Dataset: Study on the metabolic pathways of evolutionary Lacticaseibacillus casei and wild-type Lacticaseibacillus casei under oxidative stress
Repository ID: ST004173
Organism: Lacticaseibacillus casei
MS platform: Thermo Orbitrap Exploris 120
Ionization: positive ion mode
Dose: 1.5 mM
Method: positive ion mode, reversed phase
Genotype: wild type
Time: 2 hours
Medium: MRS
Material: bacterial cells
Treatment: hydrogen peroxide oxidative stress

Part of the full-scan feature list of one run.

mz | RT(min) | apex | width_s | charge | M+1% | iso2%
368.7026 | 3.30 | 2.3e6 | 2 | - | - | -
514.2569 | 3.30 | 2.2e6 | 2 | - | - | -
619.2892 | 3.30 | 2.1e6 | 2 | 2 | 57 | -
316.2233 | 3.31 | 1.1e7 | 2 | 1 | 18 | -
669.3579 | 3.31 | 9.6e6 | 2 | 1 | 35 | -
345.2135 | 3.31 | 8.2e6 | 3 | 1 | 16 | -
740.3956 | 3.31 | 4.8e6 | 2 | 1 | 36 | -
332.2182 | 3.31 | 4.8e6 | 2 | - | - | -
630.3280 | 3.31 | 4.7e6 | 3 | 1 | 43 | -
343.1978 | 3.31 | 3.8e6 | 5 | - | - | -
549.7995 | 3.31 | 3.2e6 | 2 | 2 | 90 | -
586.3199 | 3.31 | 1.1e7 | 2 | 1 | 25 | -
553.8034 | 3.31 | 9.3e6 | 2 | 2 | 80 | -
803.9086 | 3.31 | 6.8e6 | 2 | 2 | 81 | -
306.6714 | 3.31 | 5.5e6 | 2 | 2 | 33 | -
384.2226 | 3.31 | 5.1e6 | 2 | 1 | 19 | -
685.3875 | 3.31 | 4.8e6 | 2 | 1 | 31 | -
440.2509 | 3.31 | 4.6e6 | 3 | - | - | -
453.1619 | 3.31 | 4.3e6 | 4 | - | - | -
292.6923 | 3.31 | 4.2e6 | 2 | - | - | -
412.2526 | 3.31 | 4.1e6 | 2 | - | - | -
624.3363 | 3.31 | 2.9e6 | 2 | 1 | 42 | -
743.3558 | 3.31 | 2.6e6 | 2 | 1 | 44 | -
475.2394 | 3.31 | 2.5e6 | 2 | - | - | -
594.3262 | 3.31 | 2.4e6 | 2 | - | - | -
452.2133 | 3.31 | 2.3e6 | 2 | 2 | 43 | -
564.2980 | 3.31 | 2.2e6 | 2 | 3 | 107 | -
669.3217 | 3.31 | 2.2e6 | 2 | 2 | 109 | -
653.8613 | 3.31 | 2.0e6 | 2 | 2 | 78 | -
442.2664 | 3.32 | 1.5e7 | 3 | 1 | 24 | -
367.1968 | 3.32 | 7.4e6 | 2 | 1 | 15 | -
496.2651 | 3.32 | 6.6e6 | 3 | 2 | 62 | -
201.1472 | 3.32 | 5.5e6 | 5 | - | - | -
450.2449 | 3.32 | 4.4e6 | 3 | 1 | 20 | -
389.1785 | 3.32 | 2.9e6 | 2 | - | - | -
352.1869 | 3.32 | 2.7e6 | 2 | - | - | -
383.1925 | 3.32 | 2.7e6 | 3 | - | - | -
325.7156 | 3.32 | 2.4e6 | 2 | - | - | -
573.2882 | 3.32 | 2.4e6 | 3 | - | - | -
773.3883 | 3.32 | 2.2e6 | 3 | 1 | 41 | -
432.7326 | 3.32 | 1.3e7 | 2 | 2 | 42 | -
295.1291 | 3.32 | 1.2e7 | 2 | 1 | 19 | -
838.8835 | 3.32 | 9.3e6 | 2 | 2 | 85 | -
553.2847 | 3.32 | 7.5e6 | 2 | 2 | 35 | -
864.4592 | 3.32 | 6.8e6 | 2 | 1 | 51 | -
588.8043 | 3.32 | 4.6e6 | 2 | 2 | 59 | -
719.8503 | 3.32 | 4.1e6 | 2 | 2 | 73 | -
610.3260 | 3.32 | 2.9e6 | 2 | 2 | 53 | -
499.2591 | 3.32 | 2.8e6 | 2 | 2 | 56 | -
652.8341 | 3.32 | 2.7e6 | 2 | 2 | 73 | -
454.2302 | 3.32 | 2.0e6 | 2 | - | - | -
519.2560 | 3.32 | 2.0e6 | 2 | - | - | -
454.2663 | 3.32 | 3.2e6 | 2 | - | - | -
383.2293 | 3.32 | 2.8e6 | 3 | - | - | -
292.1294 | 3.32 | 2.6e6 | 2 | - | - | -
401.2399 | 3.32 | 2.4e6 | 4 | - | - | -
427.2210 | 3.32 | 2.0e6 | 2 | - | - | -
585.2886 | 3.33 | 1.5e7 | 2 | 1 | 29 | -
144.0809 | 3.33 | 6.8e6 | 2 | - | - | -
626.3519 | 3.33 | 6.2e6 | 2 | 1 | 32 | -
449.2398 | 3.33 | 4.8e6 | 3 | - | - | -
161.1074 | 3.33 | 4.3e6 | 2 | - | - | -
293.1478 | 3.33 | 5.4e6 | 2 | 2 | 26 | -
253.1647 | 3.33 | 3.7e6 | 2 | - | - | -
298.2226 | 3.33 | 2.0e6 | 2 | - | - | -
342.1900 | 3.34 | 1.2e7 | 2 | 2 | 34 | -
326.2076 | 3.34 | 7.7e6 | 4 | - | - | -
548.7490 | 3.34 | 6.9e6 | 2 | 2 | 48 | -
394.7109 | 3.34 | 6.3e6 | 2 | 2 | 40 | -
326.1712 | 3.34 | 3.3e6 | 2 | - | - | -
812.4168 | 3.34 | 2.3e6 | 2 | - | - | -
391.1975 | 3.34 | 2.2e6 | 5 | - | - | -
318.2026 | 3.34 | 1.2e7 | 6 | 1 | 16 | -
507.2123 | 3.34 | 1.2e7 | 2 | 1 | 23 | -
682.3711 | 3.34 | 1.1e7 | 2 | 2 | 73 | -
245.1861 | 3.34 | 1.1e7 | 2 | 1 | 13 | -
580.2730 | 3.34 | 5.0e6 | 2 | - | - | -
404.2489 | 3.34 | 4.3e6 | 3 | 1 | 19 | -
237.1234 | 3.34 | 3.7e6 | 2 | - | - | -
235.1078 | 3.34 | 3.4e6 | 2 | - | - | -
287.1610 | 3.34 | 2.9e6 | 3 | 2 | 34 | -
584.2848 | 3.34 | 2.9e6 | 3 | 2 | 71 | -
741.3813 | 3.34 | 2.2e6 | 3 | - | - | -
529.2986 | 3.35 | 1.2e7 | 2 | 1 | 24 | -
785.8794 | 3.35 | 5.8e6 | 2 | 2 | 80 | -
284.1859 | 3.35 | 5.1e6 | 2 | 3 | 51 | -
389.2544 | 3.35 | 3.2e6 | 2 | 3 | 51 | -
823.7397 | 3.35 | 3.1e6 | 3 | 3 | 126 | -
425.7751 | 3.35 | 2.6e6 | 2 | 2 | 54 | -
650.2829 | 3.35 | 2.6e6 | 2 | 2 | 58 | -
736.8558 | 3.35 | 2.2e6 | 2 | 2 | 86 | -
659.3263 | 3.35 | 2.0e6 | 3 | 2 | 76 | -
863.0524 | 3.35 | 2.0e6 | 3 | 3 | 178 | -
300.1995 | 3.35 | 1.3e7 | 2 | 2 | 37 | -
857.0903 | 3.35 | 1.0e7 | 2 | 3 | 128 | -
349.1836 | 3.35 | 8.4e6 | 2 | 1 | 13 | -
672.8263 | 3.35 | 3.9e6 | 2 | 2 | 55 | -
292.4432 | 3.35 | 3.9e6 | 4 | - | - | -
541.2986 | 3.35 | 2.8e6 | 2 | 1 | 34 | -
388.2543 | 3.35 | 2.2e6 | 2 | - | - | -
781.9191 | 3.36 | 1.4e7 | 3 | 2 | 78 | -
373.6810 | 3.36 | 6.3e6 | 2 | 2 | 48 | -
608.3413 | 3.36 | 3.5e6 | 2 | - | - | -
599.3907 | 3.36 | 2.5e6 | 2 | - | - | -
478.9286 | 3.36 | 2.3e6 | 1 | 3 | 58 | -
302.6526 | 3.36 | 2.0e6 | 2 | - | - | -
871.4554 | 3.36 | 2.0e6 | 2 | 1 | 52 | -
597.8103 | 3.36 | 2.0e6 | 2 | 2 | 85 | -
511.2883 | 3.36 | 6.7e6 | 2 | 1 | 27 | -
295.1656 | 3.36 | 5.1e6 | 2 | 1 | 17 | -
292.1923 | 3.36 | 4.3e6 | 4 | - | - | -
436.2297 | 3.36 | 3.2e6 | 2 | 2 | 47 | -
753.9085 | 3.36 | 3.0e6 | 2 | 2 | 54 | -
921.9338 | 3.36 | 2.5e6 | 3 | 2 | 91 | -
553.3348 | 3.36 | 2.3e6 | 2 | - | - | -
277.1709 | 3.36 | 2.3e6 | 2 | - | - | -
451.2191 | 3.36 | 2.1e6 | 6 | - | - | -
698.4091 | 3.36 | 2.1e6 | 3 | - | - | -
739.8501 | 3.37 | 1.3e7 | 2 | 2 | 84 | -
525.3037 | 3.37 | 6.8e6 | 2 | 1 | 31 | -
634.2838 | 3.37 | 6.5e6 | 2 | 1 | 40 | -
435.2256 | 3.37 | 4.6e6 | 3 | - | - | -
204.1364 | 3.37 | 3.6e6 | 3 | - | - | -
276.1344 | 3.37 | 3.4e6 | 2 | - | - | -
771.8636 | 3.37 | 3.2e6 | 3 | 2 | 114 | -
490.7569 | 3.37 | 2.8e6 | 2 | 2 | 59 | -
818.4069 | 3.37 | 2.5e6 | 2 | - | - | -
306.1450 | 3.37 | 2.4e6 | 2 | - | - | -
352.1868 | 3.37 | 2.2e6 | 3 | - | - | -
728.8585 | 3.37 | 2.1e6 | 3 | 2 | 84 | -
640.8109 | 3.37 | 8.0e6 | 2 | 2 | 71 | -
836.9383 | 3.37 | 4.9e6 | 3 | 2 | 82 | -
441.7882 | 3.37 | 4.4e6 | 2 | 2 | 59 | -
559.3095 | 3.37 | 2.2e6 | 3 | - | - | -
235.6706 | 3.37 | 1.9e6 | 2 | - | - | -
525.2678 | 3.38 | 1.3e7 | 2 | 1 | 28 | -
557.3304 | 3.38 | 1.1e7 | 2 | 1 | 32 | -
474.2276 | 3.38 | 7.9e6 | 2 | 2 | 49 | -
278.1607 | 3.38 | 4.3e6 | 2 | 2 | 32 | -
723.4047 | 3.38 | 2.6e6 | 2 | - | - | -
752.8933 | 3.38 | 2.5e6 | 2 | - | - | -
445.1937 | 3.38 | 2.2e6 | 3 | - | - | -
577.6356 | 3.38 | 2.2e6 | 3 | 3 | 61 | -
664.8295 | 3.38 | 2.1e6 | 2 | 2 | 61 | -
947.4481 | 3.38 | 6.2e6 | 2 | 1 | 52 | 20
403.2553 | 3.38 | 4.9e6 | 2 | - | - | -
600.3362 | 3.38 | 3.5e6 | 2 | - | - | -
493.2322 | 3.38 | 3.0e6 | 2 | - | - | -
500.3089 | 3.38 | 2.5e6 | 2 | - | - | -
874.9322 | 3.38 | 2.1e6 | 2 | 2 | 78 | -
524.7755 | 3.39 | 5.4e6 | 2 | 1 | 18 | -
560.2932 | 3.39 | 3.5e6 | 2 | 2 | 44 | -
913.9350 | 3.39 | 2.9e6 | 3 | 2 | 102 | -
551.7618 | 3.39 | 2.3e6 | 3 | 2 | 89 | -
796.3832 | 3.39 | 2.1e6 | 2 | - | - | -
320.1895 | 3.39 | 2.1e6 | 2 | - | - | -
555.2456 | 3.39 | 9.6e6 | 4 | 1 | 34 | 9
580.7649 | 3.39 | 8.5e6 | 2 | 2 | 52 | -
404.2221 | 3.39 | 5.7e6 | 2 | 2 | 42 | -
807.4373 | 3.39 | 4.2e6 | 2 | 1 | 46 | -
488.2711 | 3.39 | 3.4e6 | 4 | 1 | 29 | -
639.3726 | 3.39 | 3.0e6 | 2 | 1 | 34 | -
680.3125 | 3.39 | 2.9e6 | 2 | 2 | 72 | -
454.2664 | 3.39 | 2.5e6 | 2 | - | - | -
411.2228 | 3.39 | 1.4e7 | 2 | 1 | 19 | -
229.1548 | 3.39 | 1.3e7 | 2 | 1 | 12 | -
433.2049 | 3.39 | 8.4e6 | 2 | 1 | 24 | -
780.4264 | 3.39 | 5.7e6 | 2 | 1 | 43 | -
541.2620 | 3.39 | 5.1e6 | 2 | 2 | 48 | -
280.1857 | 3.39 | 4.4e6 | 2 | 3 | 56 | -
372.1770 | 3.39 | 2.9e6 | 2 | - | - | -
417.2346 | 3.39 | 2.8e6 | 9 | - | - | -
577.3009 | 3.39 | 2.7e6 | 4 | - | - | -
728.3948 | 3.39 | 2.5e6 | 3 | 1 | 28 | -
386.6958 | 3.39 | 2.4e6 | 2 | 2 | 41 | -
357.1772 | 3.39 | 2.4e6 | 2 | - | - | -
346.1975 | 3.40 | 8.0e6 | 6 | 1 | 18 | -
684.3564 | 3.40 | 7.5e6 | 2 | 1 | 35 | 8
547.2980 | 3.40 | 6.7e6 | 3 | 1 | 40 | -
265.1546 | 3.40 | 5.7e6 | 2 | 1 | 15 | -
501.2194 | 3.40 | 5.4e6 | 2 | 1 | 28 | -
594.2833 | 3.40 | 4.5e6 | 4 | 1 | 32 | -
735.3317 | 3.40 | 4.3e6 | 3 | 1 | 44 | 16
879.9381 | 3.40 | 3.6e6 | 2 | 2 | 89 | -
334.1763 | 3.40 | 3.4e6 | 3 | - | - | -
380.2183 | 3.40 | 3.0e6 | 2 | - | - | -
638.3162 | 3.40 | 2.8e6 | 3 | 1 | 44 | -
309.5366 | 3.40 | 2.8e6 | 3 | 3 | 54 | -
537.3038 | 3.40 | 2.7e6 | 3 | - | - | -
547.2530 | 3.40 | 2.7e6 | 2 | 1 | 39 | -
828.4128 | 3.40 | 2.1e6 | 5 | - | - | -
775.3684 | 3.40 | 1.2e7 | 2 | 2 | 75 | -
217.0972 | 3.40 | 1.0e7 | 2 | 1 | 13 | -
445.2248 | 3.40 | 5.7e6 | 2 | 2 | 58 | -
890.4423 | 3.40 | 4.1e6 | 4 | 1 | 32 | -
477.2712 | 3.40 | 4.1e6 | 3 | - | - | -
407.7322 | 3.40 | 3.8e6 | 3 | 2 | 51 | -
539.3193 | 3.40 | 3.8e6 | 2 | 1 | 30 | -
772.3891 | 3.40 | 2.5e6 | 3 | - | - | -
374.2386 | 3.40 | 2.3e6 | 2 | - | - | -
628.3310 | 3.41 | 1.1e7 | 3 | 1 | 28 | 7
757.3689 | 3.41 | 8.7e6 | 2 | 2 | 79 | -
360.2130 | 3.41 | 8.7e6 | 5 | 1 | 22 | -
722.3186 | 3.41 | 8.4e6 | 2 | 1 | 35 | 14
467.2138 | 3.41 | 2.4e6 | 2 | - | - | -
479.2977 | 3.41 | 2.3e6 | 2 | - | - | -
642.3465 | 3.41 | 8.1e6 | 2 | 1 | 37 | -
448.2755 | 3.41 | 4.5e6 | 4 | 1 | 26 | -
599.3909 | 3.41 | 3.0e6 | 2 | 1 | 47 | -
403.2191 | 3.41 | 2.6e6 | 3 | - | - | -
569.2942 | 3.41 | 2.0e6 | 2 | - | - | -
552.2536 | 3.42 | 5.3e6 | 2 | 2 | 63 | -
771.3903 | 3.42 | 3.8e6 | 3 | - | - | -
496.7748 | 3.42 | 3.5e6 | 2 | 2 | 68 | -
964.4692 | 3.42 | 3.4e6 | 2 | 2 | 90 | -
633.3259 | 3.42 | 2.7e6 | 2 | 1 | 47 | -
610.3564 | 3.42 | 1.3e7 | 2 | 1 | 31 | -
667.3781 | 3.42 | 9.0e6 | 2 | 1 | 35 | -
243.1340 | 3.42 | 8.6e6 | 2 | 1 | 11 | -
729.3437 | 3.42 | 6.1e6 | 2 | 2 | 78 | -
336.1918 | 3.42 | 3.2e6 | 2 | - | - | -
813.4369 | 3.42 | 2.4e6 | 2 | - | - | -
743.3944 | 3.42 | 2.0e6 | 2 | - | - | -
455.2141 | 3.43 | 1.4e7 | 2 | 1 | 20 | -
393.2098 | 3.43 | 1.3e7 | 2 | 1 | 18 | -
529.2984 | 3.43 | 1.2e7 | 2 | 1 | 26 | -
245.1860 | 3.43 | 1.1e7 | 3 | 1 | 13 | -
263.1028 | 3.43 | 5.5e6 | 2 | 1 | 20 | -
692.3252 | 3.43 | 5.3e6 | 2 | 1 | 37 | -
314.2174 | 3.43 | 4.7e6 | 2 | 1 | 20 | -
546.2941 | 3.43 | 4.3e6 | 2 | - | - | -
297.1907 | 3.43 | 4.2e6 | 2 | - | - | -
487.2402 | 3.43 | 4.1e6 | 3 | 1 | 26 | -
597.2888 | 3.43 | 4.1e6 | 2 | 1 | 33 | -
432.2804 | 3.43 | 4.0e6 | 2 | - | - | -
342.2496 | 3.43 | 2.7e6 | 2 | - | - | -
810.4069 | 3.43 | 2.6e6 | 3 | 2 | 74 | -
856.4434 | 3.43 | 2.4e6 | 3 | 1 | 48 | -
320.1606 | 3.43 | 2.2e6 | 3 | - | - | -
817.8946 | 3.43 | 2.2e6 | 3 | 2 | 89 | -
658.6882 | 3.43 | 2.1e6 | 2 | - | - | -
853.4131 | 3.43 | 1.1e7 | 2 | 2 | 87 | -
657.3573 | 3.43 | 5.6e6 | 3 | 1 | 52 | -
244.6576 | 3.43 | 4.3e6 | 2 | 2 | 27 | -
448.2311 | 3.43 | 2.6e6 | 2 | 2 | 42 | -
674.3505 | 3.43 | 2.1e6 | 3 | 1 | 42 | -
330.2388 | 3.44 | 1.3e7 | 3 | 1 | 17 | -
492.2088 | 3.44 | 8.3e6 | 2 | 1 | 30 | -
307.6791 | 3.44 | 7.1e6 | 2 | 2 | 40 | -
278.1857 | 3.44 | 6.4e6 | 2 | 2 | 28 | -
302.1500 | 3.44 | 5.2e6 | 2 | 1 | 20 | -
564.6165 | 3.44 | 3.6e6 | 2 | 3 | 79 | -
407.2393 | 3.44 | 2.9e6 | 3 | - | - | -
716.8812 | 3.44 | 2.5e6 | 2 | 2 | 74 | -
427.2190 | 3.44 | 2.5e6 | 2 | - | - | -
594.7890 | 3.44 | 2.0e6 | 2 | - | - | -
425.1916 | 3.44 | 2.0e6 | 3 | - | - | -
358.1611 | 3.44 | 6.2e6 | 3 | 1 | 12 | -
277.1183 | 3.44 | 3.8e6 | 2 | - | - | -
653.3587 | 3.44 | 2.5e6 | 2 | - | - | -
635.2861 | 3.45 | 4.2e6 | 2 | 1 | 39 | 29
403.2552 | 3.45 | 3.5e6 | 2 | - | - | -
762.3491 | 3.45 | 3.1e6 | 2 | 1 | 33 | -
318.1467 | 3.45 | 2.4e6 | 2 | 2 | 40 | -
229.0971 | 3.45 | 3.8e6 | 2 | - | - | -
411.2302 | 3.46 | 2.4e6 | 2 | 2 | 57 | -
723.4046 | 3.46 | 2.4e6 | 2 | - | - | -
802.9059 | 3.46 | 2.3e6 | 3 | 2 | 107 | -
72.4891 | 3.46 | 2.1e6 | 1 | - | - | -
606.3169 | 3.46 | 2.0e6 | 3 | 1 | 38 | -
821.4522 | 3.46 | 5.8e6 | 2 | 1 | 39 | -
731.8527 | 3.46 | 4.1e6 | 2 | 2 | 90 | -
211.1441 | 3.46 | 3.8e6 | 2 | - | - | -
543.3141 | 3.46 | 3.3e6 | 3 | 1 | 28 | -
478.2489 | 3.46 | 3.2e6 | 3 | 2 | 91 | -
772.4207 | 3.46 | 3.1e6 | 3 | 1 | 40 | -
272.1856 | 3.46 | 2.9e6 | 2 | - | - | -
431.2501 | 3.46 | 2.8e6 | 4 | - | - | -
723.8895 | 3.46 | 2.7e6 | 3 | - | - | -
381.2117 | 3.46 | 2.5e6 | 2 | - | - | -
402.2333 | 3.46 | 2.2e6 | 2 | - | - | -
653.0224 | 3.46 | 2.2e6 | 3 | - | - | -
956.4720 | 3.46 | 2.0e6 | 3 | 2 | 102 | -
398.2384 | 3.46 | 2.0e6 | 2 | - | - | -
651.8022 | 3.46 | 7.3e6 | 2 | 2 | 68 | -
113.0961 | 3.46 | 5.5e6 | 2 | - | - | -
482.2974 | 3.46 | 5.3e6 | 2 | 1 | 26 | -
649.8047 | 3.46 | 5.2e6 | 3 | 2 | 66 | -
456.2816 | 3.46 | 5.2e6 | 3 | 1 | 20 | -
344.1341 | 3.46 | 4.6e6 | 3 | 1 | 18 | -
413.7266 | 3.46 | 4.4e6 | 3 | 2 | 46 | -
440.2504 | 3.46 | 4.4e6 | 2 | 1 | 18 | -
72.4895 | 3.46 | 4.2e6 | 1 | - | - | -
492.3021 | 3.46 | 3.8e6 | 3 | 1 | 27 | -
378.7161 | 3.46 | 2.8e6 | 2 | 2 | 43 | -
322.2120 | 3.46 | 2.8e6 | 3 | 2 | 38 | -
231.1128 | 3.46 | 2.7e6 | 2 | - | - | -
213.1597 | 3.46 | 2.5e6 | 2 | - | - | -
391.1978 | 3.46 | 2.4e6 | 2 | - | - | -
180.1019 | 3.47 | 6.7e6 | 2 | - | - | -
418.2642 | 3.47 | 2.7e6 | 2 | - | - | -
756.4258 | 3.47 | 2.6e6 | 2 | 1 | 36 | -
556.7730 | 3.47 | 2.0e6 | 3 | 2 | 54 | -
824.9024 | 3.47 | 7.3e6 | 2 | 2 | 94 | -
304.1657 | 3.47 | 4.5e6 | 2 | 1 | 21 | -
326.1235 | 3.47 | 4.3e6 | 3 | - | - | -
767.3703 | 3.47 | 4.2e6 | 2 | 2 | 78 | -
520.2774 | 3.47 | 3.4e6 | 2 | 1 | 41 | -
553.7962 | 3.47 | 3.3e6 | 2 | 2 | 67 | -
429.2707 | 3.47 | 2.5e6 | 3 | - | - | -
329.1495 | 3.47 | 1.9e6 | 2 | - | - | -
527.3188 | 3.48 | 4.8e6 | 2 | 1 | 25 | -
252.1524 | 3.48 | 4.4e6 | 2 | 2 | 25 | -
300.1555 | 3.48 | 3.9e6 | 2 | - | - | -
749.3714 | 3.48 | 3.6e6 | 2 | 2 | 72 | -
320.1242 | 3.48 | 3.2e6 | 2 | - | - | -
503.2713 | 3.48 | 2.6e6 | 3 | - | - | -
274.1761 | 3.48 | 2.5e6 | 3 | - | - | -
571.3089 | 3.48 | 1.2e7 | 2 | 1 | 28 | 12
513.3032 | 3.48 | 9.3e6 | 2 | 1 | 28 | -
748.3635 | 3.48 | 2.6e6 | 2 | 2 | 73 | -
245.1860 | 3.49 | 7.6e6 | 2 | 1 | 14 | -
453.2095 | 3.49 | 2.4e6 | 2 | - | - | -
366.2023 | 3.49 | 2.2e6 | 4 | - | - | -
525.2853 | 3.49 | 1.1e7 | 2 | 2 | 66 | -
774.3946 | 3.49 | 1.0e7 | 2 | 2 | 80 | -
116.0706 | 3.49 | 6.1e6 | 3 | - | - | -
360.1918 | 3.49 | 6.0e6 | 3 | 1 | 19 | 13
350.2070 | 3.49 | 3.4e6 | 3 | 2 | 34 | -
332.1950 | 3.49 | 2.8e6 | 3 | 2 | 39 | -
495.8022 | 3.49 | 2.2e6 | 2 | 2 | 66 | -
284.1857 | 3.50 | 2.3e6 | 2 | 2 | 39 | -
341.2171 | 3.50 | 6.5e6 | 2 | 1 | 21 | -
636.2704 | 3.50 | 6.3e6 | 4 | 1 | 36 | -
386.2747 | 3.50 | 4.9e6 | 2 | 1 | 19 | -
468.2452 | 3.50 | 3.9e6 | 2 | 1 | 22 | -
169.0760 | 3.50 | 2.7e6 | 2 | - | - | -
423.7262 | 3.50 | 2.3e6 | 2 | 2 | 43 | -
461.2867 | 3.51 | 9.1e6 | 4 | - | - | -
369.7053 | 3.51 | 4.7e6 | 3 | 2 | 42 | -
537.8128 | 3.51 | 4.6e6 | 2 | 2 | 50 | -
723.3310 | 3.51 | 4.4e6 | 3 | 1 | 40 | 16
352.1867 | 3.51 | 3.8e6 | 2 | 1 | 16 | -
504.2810 | 3.51 | 3.4e6 | 2 | 1 | 28 | -
535.7955 | 3.51 | 1.9e6 | 3 | - | - | -
537.2305 | 3.51 | 2.0e6 | 2 | - | - | -
470.2968 | 3.52 | 2.7e6 | 4 | 1 | 23 | -
446.2594 | 3.52 | 2.0e6 | 2 | 1 | 24 | -
397.2082 | 3.52 | 1.3e7 | 2 | 1 | 21 | -
330.2388 | 3.52 | 1.2e7 | 3 | 1 | 19 | -
322.1762 | 3.52 | 8.5e6 | 2 | 1 | 18 | -
302.1500 | 3.52 | 7.7e6 | 4 | 1 | 17 | -
442.2650 | 3.52 | 6.7e6 | 3 | 1 | 20 | -
582.8222 | 3.52 | 4.2e6 | 2 | 2 | 53 | -
860.4151 | 3.52 | 4.0e6 | 3 | 1 | 53 | -
339.2026 | 3.52 | 3.7e6 | 3 | 2 | 39 | -
536.3276 | 3.52 | 3.5e6 | 4 | 1 | 23 | -
430.7112 | 3.52 | 2.9e6 | 3 | 2 | 54 | -
484.3131 | 3.52 | 2.9e6 | 2 | 1 | 29 | -
632.3141 | 3.53 | 1.3e7 | 2 | 1 | 31 | -
372.1767 | 3.53 | 6.8e6 | 2 | 1 | 19 | -
425.2391 | 3.53 | 3.8e6 | 2 | 1 | 20 | -
676.3304 | 3.53 | 3.4e6 | 3 | 1 | 50 | -
462.2908 | 3.53 | 3.4e6 | 4 | 1 | 20 | -
336.1920 | 3.53 | 3.2e6 | 2 | - | - | -
324.1975 | 3.53 | 2.6e6 | 3 | 2 | 38 | -
411.2600 | 3.53 | 2.0e6 | 2 | - | - | -
328.1867 | 3.53 | 1.9e6 | 2 | - | - | -
620.3488 | 3.53 | 1.9e6 | 3 | - | - | -
894.4684 | 3.53 | 1.3e7 | 2 | 2 | 90 | -
382.7187 | 3.53 | 3.1e6 | 2 | 2 | 44 | -
417.2132 | 3.53 | 4.1e6 | 4 | 1 | 26 | -
497.2360 | 3.53 | 3.4e6 | 2 | 1 | 27 | -
785.8855 | 3.53 | 2.0e6 | 2 | - | - | -
387.2610 | 3.53 | 1.9e6 | 2 | - | - | -
100.0759 | 3.54 | 1.2e7 | 3 | - | - | -
635.3404 | 3.54 | 1.1e7 | 4 | 1 | 36 | 8
360.2129 | 3.54 | 8.7e6 | 4 | 1 | 14 | -
359.2289 | 3.54 | 5.7e6 | 4 | - | - | -
261.6573 | 3.54 | 3.7e6 | 2 | 2 | 54 | -
342.2386 | 3.54 | 3.5e6 | 4 | 1 | 17 | -
380.1816 | 3.54 | 2.7e6 | 2 | - | - | -
550.2514 | 3.54 | 2.7e6 | 2 | - | - | -
332.2180 | 3.54 | 1.4e7 | 4 | 1 | 16 | -
638.8305 | 3.54 | 1.0e7 | 2 | 2 | 73 | -
628.3664 | 3.54 | 5.9e6 | 2 | 1 | 37 | 13
553.2982 | 3.54 | 4.3e6 | 2 | - | - | -
373.2445 | 3.54 | 4.0e6 | 4 | 1 | 23 | -
633.8204 | 3.54 | 3.9e6 | 2 | 2 | 72 | -
332.8716 | 3.54 | 2.9e6 | 2 | 3 | 66 | -
394.1975 | 3.54 | 2.6e6 | 3 | - | - | -
330.1736 | 3.55 | 9.5e6 | 3 | 2 | 39 | -
659.3402 | 3.55 | 9.0e6 | 3 | 1 | 38 | 8
698.3597 | 3.55 | 5.5e6 | 2 | 2 | 59 | -
443.2500 | 3.55 | 2.0e6 | 5 | - | - | -
100.0757 | 3.55 | 1.4e7 | 3 | - | - | -
886.4706 | 3.55 | 1.3e7 | 3 | 2 | 92 | -
377.2289 | 3.55 | 2.8e6 | 2 | 2 | 46 | -
299.1137 | 3.55 | 2.3e6 | 2 | - | - | -
368.1604 | 3.55 | 2.2e6 | 2 | - | - | -
